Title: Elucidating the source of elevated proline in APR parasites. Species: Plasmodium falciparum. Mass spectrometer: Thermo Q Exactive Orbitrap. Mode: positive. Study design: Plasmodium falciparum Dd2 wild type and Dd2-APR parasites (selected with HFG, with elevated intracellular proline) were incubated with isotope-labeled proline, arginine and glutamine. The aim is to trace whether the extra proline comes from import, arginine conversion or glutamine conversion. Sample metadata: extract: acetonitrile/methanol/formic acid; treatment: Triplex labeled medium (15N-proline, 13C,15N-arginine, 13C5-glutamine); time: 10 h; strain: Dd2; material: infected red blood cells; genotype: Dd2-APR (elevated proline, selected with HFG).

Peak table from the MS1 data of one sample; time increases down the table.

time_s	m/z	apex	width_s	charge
398	84.060	4.6e5	3	-
398	82.949	2.1e5	6	-
399	764.601	7.0e5	7	1
399	82.951	6.9e5	6	-
399	83.062	2.9e5	6	-
399	714.544	2.6e5	7	1
399	704.558	2.1e5	5	-
399	77.038	2.5e5	2	-
399	141.959	5.4e5	1	-
399	81.169	2.5e5	2	-
399	159.969	2.2e5	2	-
400	81.505	7.1e5	6	-
400	81.392	4.7e5	3	-
400	718.575	3.7e5	6	-
400	183.640	2.1e5	6	-
400	81.729	8.0e5	2	-
400	81.616	4.6e5	6	-
400	742.539	9.3e5	8	-
400	760.370	3.9e5	2	-
400	81.840	1.9e5	4	-
400	690.544	1.8e5	6	-
401	761.803	1.9e5	2	-
401	743.543	3.9e5	8	-
401	400.343	7.0e5	4	1
401	80.060	3.8e5	6	-
401	78.614	2.5e5	2	-
401	228.069	2.1e5	33	-
401	184.008	2.0e5	2	-
401	260.107	4.6e5	7	-
401	371.327	1.9e5	4	-
402	120.081	1.1e6	6	1
402	173.131	1.2e6	5	-
402	166.087	1.2e6	5	1
402	77.038	2.1e5	3	-
402	78.503	7.3e5	3	-
402	78.614	2.7e5	4	-
402	702.509	2.4e5	4	-
402	78.501	2.3e5	3	-
402	157.110	2.2e5	6	-
402	81.169	2.1e5	3	-
402	78.279	1.9e5	3	-
403	109.092	2.3e5	4	-
403	755.541	7.2e5	8	-
403	768.552	4.9e5	5	-
403	726.506	2.9e5	5	1
403	778.536	1.8e5	5	-
403	126.119	1.7e5	4	-
404	78.503	5.1e5	3	-
404	754.537	1.3e6	8	-
404	769.558	2.6e5	5	-
404	690.508	2.4e5	5	1
404	127.125	1.2e6	3	-
404	752.520	2.6e5	4	1
404	301.285	3.3e5	7	1
404	774.565	2.2e5	6	-
405	218.101	4.4e5	5	1
405	776.580	3.7e5	5	1
405	77.038	2.4e5	3	-
405	714.506	1.8e5	5	-
406	700.491	3.8e5	5	1
407	118.066	7.7e5	1	-
407	182.082	1.4e6	5	1
407	88.076	2.0e5	2	-
407	123.044	1.8e5	4	-
408	136.076	5.7e5	4	1
408	165.055	6.7e5	4	1
408	146.981	4.5e5	4	-
408	88.076	2.5e5	18	-
408	101.071	9.4e5	14	-
408	226.045	4.9e5	4	1
408	158.154	1.8e5	7	-
409	406.133	3.8e5	5	1
409	608.386	2.2e5	5	-
409	118.065	7.9e5	2	-
409	200.086	2.8e5	5	1
410	123.092	2.5e5	9	-
411	172.957	2.6e5	1	-
411	343.296	6.1e5	5	1
411	365.278	1.0e6	5	1
411	118.065	8.5e5	3	-
411	146.165	7.2e5	9	1
411	292.133	6.8e5	5	-
412	138.996	7.5e5	5	-
412	328.916	2.7e5	1	-
412	287.889	2.6e5	1	-
412	154.991	2.2e5	2	-
412	130.159	1.8e5	25	-
412	141.959	1.4e6	4	1
412	159.970	7.9e5	5	1
412	146.981	6.7e5	7	-
412	113.964	3.6e5	3	-
412	305.900	2.7e5	1	-
412	110.020	2.4e5	2	-
412	250.178	2.3e5	11	1
412	87.055	2.0e5	7	-
412	180.990	1.8e5	5	-
412	129.139	1.8e5	10	-
413	203.223	2.0e5	10	1
413	132.102	1.1e6	2	-
413	90.091	1.9e5	10	-
414	116.082	1.8e5	5	-
415	246.091	3.5e5	9	1
415	192.160	2.7e5	5	-
416	312.041	2.0e5	4	1
416	176.066	9.0e5	4	1
416	133.106	2.3e5	5	-
416	118.065	8.2e5	6	-
418	77.038	2.2e5	14	-
419	678.471	7.7e5	6	-
419	700.454	2.9e5	5	1
419	125.000	2.6e5	7	-
419	694.466	1.9e5	4	-
419	150.059	3.9e5	2	-
420	679.475	3.1e5	6	-
420	785.654	3.0e5	5	1
420	677.459	2.7e5	6	-
420	698.438	2.2e5	6	1
420	194.023	1.9e5	4	-
421	118.065	7.9e5	3	-
421	133.032	2.7e5	5	-
421	676.456	7.1e5	7	-
422	228.098	4.1e5	5	1
423	138.996	9.2e5	5	1
423	113.964	5.2e5	4	-
423	287.889	4.7e5	3	-
423	328.916	4.6e5	4	1
423	139.988	4.2e5	7	-
423	172.957	4.0e5	3	-
423	110.020	3.5e5	4	-
423	154.990	2.7e5	4	-
423	759.638	2.4e5	6	1
423	318.887	2.2e5	3	-
423	180.990	2.2e5	4	-
423	121.966	2.1e5	4	-
423	77.038	2.0e5	4	-
423	305.900	5.0e5	3	-
423	159.969	1.0e6	4	-
423	176.066	9.5e5	5	1
423	98.512	2.9e5	2	-
424	74.096	1.5e6	4	-
424	733.623	1.4e6	5	1
424	757.623	3.5e5	5	1
424	755.604	2.6e5	6	1
424	130.109	2.1e5	22	-
425	90.977	4.4e5	20	-
425	664.456	2.6e5	6	1
425	88.076	2.4e5	2	-
426	651.444	8.0e5	5	1
426	666.435	4.7e5	5	-
426	123.092	2.5e5	16	-
427	165.114	4.9e5	11	-
427	164.930	2.2e5	20	-
427	667.438	1.8e5	4	-
427	118.066	7.7e5	2	-
427	146.165	4.3e5	13	-
428	753.589	6.8e5	5	1
428	672.422	6.7e5	6	1
428	312.041	2.5e5	2	-
428	728.574	4.5e5	7	-
428	77.038	2.1e5	3	-
428	740.410	1.9e5	3	1
429	717.591	5.0e5	3	1
430	751.573	5.6e5	5	1
430	77.038	1.9e5	2	-
430	261.132	1.8e5	3	-
430	141.959	6.6e5	2	-
430	739.573	4.2e5	4	1
431	304.895	1.0e6	4	-
431	236.907	3.3e5	2	-
431	78.174	2.8e5	4	-
431	80.727	2.8e5	2	-
432	158.944	6.6e5	1	-
432	269.126	2.4e5	4	-
432	216.923	1.2e6	7	-
432	158.986	8.4e5	5	-
432	430.681	3.4e5	6	-
432	158.955	2.5e5	2	-
432	658.407	1.8e5	3	-
432	364.931	1.3e6	9	-
432	80.616	8.5e5	4	-
432	158.913	8.3e5	4	-
432	726.059	5.0e5	5	1
432	624.848	2.5e5	5	-
432	80.615	2.4e5	5	-
432	794.547	2.0e5	3	-
432	508.857	1.8e5	3	-
432	159.017	9.7e5	1	-
432	158.957	7.4e5	2	-
432	701.560	4.5e5	7	-
432	218.920	4.1e5	6	-
432	352.898	3.9e5	6	-
432	107.727	3.5e5	7	-
432	85.649	2.7e5	3	-
432	158.976	2.2e5	3	-
432	157.995	1.9e5	3	-
432	699.542	1.8e5	3	-
433	500.906	9.5e5	7	-
433	158.942	8.4e5	1	-
433	70.540	8.3e5	3	-
433	218.152	5.4e5	8	-
433	225.303	4.8e5	3	-
433	228.619	4.5e5	2	-
433	420.886	4.4e5	5	-
433	80.948	4.4e5	5	-
433	158.955	3.4e5	2	-
433	70.539	2.5e5	7	-
433	277.098	2.2e5	2	-
433	185.115	1.2e6	10	1
433	440.870	5.1e5	4	-
433	793.545	5.0e5	4	-
433	771.353	4.4e5	5	-
433	110.020	4.0e5	1	-
433	556.861	2.7e5	5	-
433	176.975	2.3e5	3	-
433	372.882	2.3e5	2	-
433	78.093	2.3e5	7	-
433	692.835	2.1e5	3	-
433	160.968	9.7e5	9	-
433	737.360	4.2e5	6	-
433	90.730	2.9e5	8	-
433	296.944	2.7e5	8	-
434	78.094	6.9e5	7	-
434	146.981	5.7e5	1	-
434	703.366	2.6e5	6	-
434	725.052	2.5e5	1	-
434	488.873	2.4e5	6	-
434	144.982	1.5e6	2	-
434	668.871	2.7e5	5	-
434	413.267	3.0e5	5	-
434	220.167	2.8e5	5	-
434	229.959	2.2e5	5	-
434	159.941	1.9e5	5	-
434	702.564	2.5e5	6	-
435	199.991	4.8e5	7	-
435	362.745	3.0e5	2	-
435	363.004	2.7e5	4	-
435	737.860	2.1e5	2	-
435	225.299	5.3e5	9	-
435	228.623	5.3e5	5	-
435	159.943	1.9e5	6	-
435	711.542	1.4e6	6	-
436	226.937	9.2e5	7	-
436	779.530	2.0e5	1	-
436	226.992	1.2e6	2	-
436	158.972	6.8e5	1	-
436	226.973	3.2e5	9	-
436	712.546	6.1e5	6	-
436	92.981	3.7e5	9	-
436	146.981	3.5e5	2	-
436	690.564	1.9e5	2	-
437	269.079	2.3e5	6	-
437	363.103	1.9e5	4	-
437	304.895	1.2e6	5	-
437	236.907	4.4e5	5	-
437	440.870	4.1e5	4	-
437	689.560	3.3e5	9	-
437	430.677	2.2e5	2	3
438	226.991	1.2e6	1	-
438	158.987	5.7e5	3	-
438	675.544	5.7e5	7	-
438	121.966	3.3e5	1	-
438	226.914	1.2e6	5	-
438	103.956	1.9e5	3	-
439	765.514	3.7e5	5	-
439	226.990	9.4e5	3	-
439	141.959	8.1e5	1	-
439	110.020	7.9e5	1	-
439	98.512	6.7e5	1	-
439	90.987	3.9e5	2	-
439	154.990	3.5e5	1	-
439	113.964	3.4e5	1	-
439	184.986	2.7e5	2	-
439	139.988	1.8e5	3	-
439	158.958	2.5e5	5	-
439	90.999	4.3e5	2	-
439	676.548	3.2e5	7	-
440	572.333	2.2e5	4	1
440	90.968	2.5e5	1	-
440	80.131	2.0e5	1	-
441	118.086	3.8e5	2	-
441	170.027	1.9e5	31	-
441	126.137	1.1e6	1	-
441	261.131	1.9e5	12	-
441	150.078	7.5e5	5	1
442	227.044	4.8e5	3	-
442	77.038	2.4e5	2	-
442	90.986	2.0e5	2	-
443	162.050	1.4e6	4	1
443	510.039	3.4e5	5	1
443	118.086	1.1e6	6	1
443	118.065	8.1e5	9	-
443	298.025	5.9e5	4	1
443	72.081	3.8e5	6	-
444	442.051	2.5e5	4	-
444	238.088	2.3e5	3	-
444	157.098	1.9e5	5	-
445	110.020	1.2e6	1	-
445	98.512	8.7e5	1	-
445	159.970	8.4e5	1	-
445	138.996	7.0e5	2	-
445	113.964	5.7e5	1	-
445	154.991	3.8e5	1	-
445	328.916	3.5e5	1	-
445	139.988	3.4e5	2	-
445	287.889	3.4e5	1	-
445	121.966	2.4e5	2	-
445	180.990	2.1e5	1	-
445	103.956	1.9e5	2	-
445	172.957	1.9e5	1	-
446	620.393	2.4e5	5	-
446	165.114	2.5e5	11	-
446	542.338	2.2e5	5	-
447	642.375	2.4e5	4	1
447	526.850	2.8e5	2	-
447	118.123	2.1e5	5	-
447	594.838	2.0e5	2	-
447	132.102	3.6e5	13	-
447	390.875	3.5e5	2	-
447	458.862	2.9e5	2	-
447	77.038	2.2e5	5	-
447	564.320	2.1e5	3	1
448	254.900	1.1e6	2	-
448	322.887	8.6e5	2	-
448	598.347	2.9e5	2	1
448	710.363	2.0e5	3	-
448	232.918	1.2e6	3	-
448	530.359	5.6e5	2	1
448	300.905	3.5e5	2	-
448	172.095	3.5e5	6	-
448	442.846	2.8e5	2	-
448	250.178	2.5e5	5	-
448	306.871	5.6e5	2	-
448	374.859	4.2e5	2	-
448	426.830	2.8e5	2	-
449	284.889	1.1e6	2	-
449	404.848	4.4e5	2	-
449	352.877	2.0e5	2	-
449	524.808	1.9e5	2	-
449	382.866	1.1e6	2	-
449	508.377	6.6e5	4	1
449	502.826	3.7e5	2	-
449	244.897	3.5e5	2	-
449	150.113	3.5e5	4	-
449	371.037	2.3e5	4	-
449	622.785	1.9e5	2	-
449	106.086	1.9e5	5	-
449	124.938	5.9e5	3	-
449	138.996	5.5e5	2	-
449	113.964	3.5e5	4	-
449	234.957	3.0e5	2	-
449	518.800	2.4e5	2	-
449	349.055	2.0e5	4	-
449	305.900	1.8e5	2	-
449	287.889	1.8e5	2	-
450	141.959	1.1e6	3	1
450	159.969	6.2e5	2	-
450	398.840	5.8e5	2	-
450	110.020	5.4e5	2	-
450	300.863	5.4e5	2	-
450	98.512	3.7e5	3	-
450	420.822	2.2e5	2	-
450	322.845	2.2e5	2	-
450	270.874	1.8e5	2	-
450	278.881	1.1e6	2	-
450	248.892	4.0e5	2	-
450	242.926	3.4e5	3	-
450	137.046	3.4e5	4	-
450	260.871	3.0e5	2	-
450	148.035	1.8e5	4	-
450	414.814	4.5e5	2	-
450	338.819	2.4e5	2	-
450	436.797	2.4e5	2	-
451	316.837	6.1e5	2	-
451	430.788	3.6e5	2	-
451	276.845	2.8e5	3	-
451	106.951	2.6e5	5	-
451	107.081	2.3e5	4	-
451	332.853	2.0e5	2	-
451	452.771	1.8e5	2	-
451	294.855	9.0e5	2	-
451	546.333	7.2e5	2	1
451	264.866	5.8e5	3	-
451	354.793	4.0e5	2	-
451	566.278	3.7e5	3	1
451	632.333	3.1e5	2	1
451	164.009	2.9e5	2	-
451	179.983	1.3e6	3	1
451	183.996	8.4e5	3	-
451	332.811	7.0e5	6	-
451	106.077	3.1e5	3	-
451	438.755	2.9e5	3	-
451	468.745	2.0e5	3	-
451	331.932	1.8e5	2	-
452	198.876	1.2e6	8	-
452	258.900	9.1e5	4	-
452	370.767	5.5e5	4	-
452	105.074	5.4e5	5	-
452	348.827	4.0e5	3	-
452	432.788	3.3e5	3	-
452	282.838	3.0e5	5	-
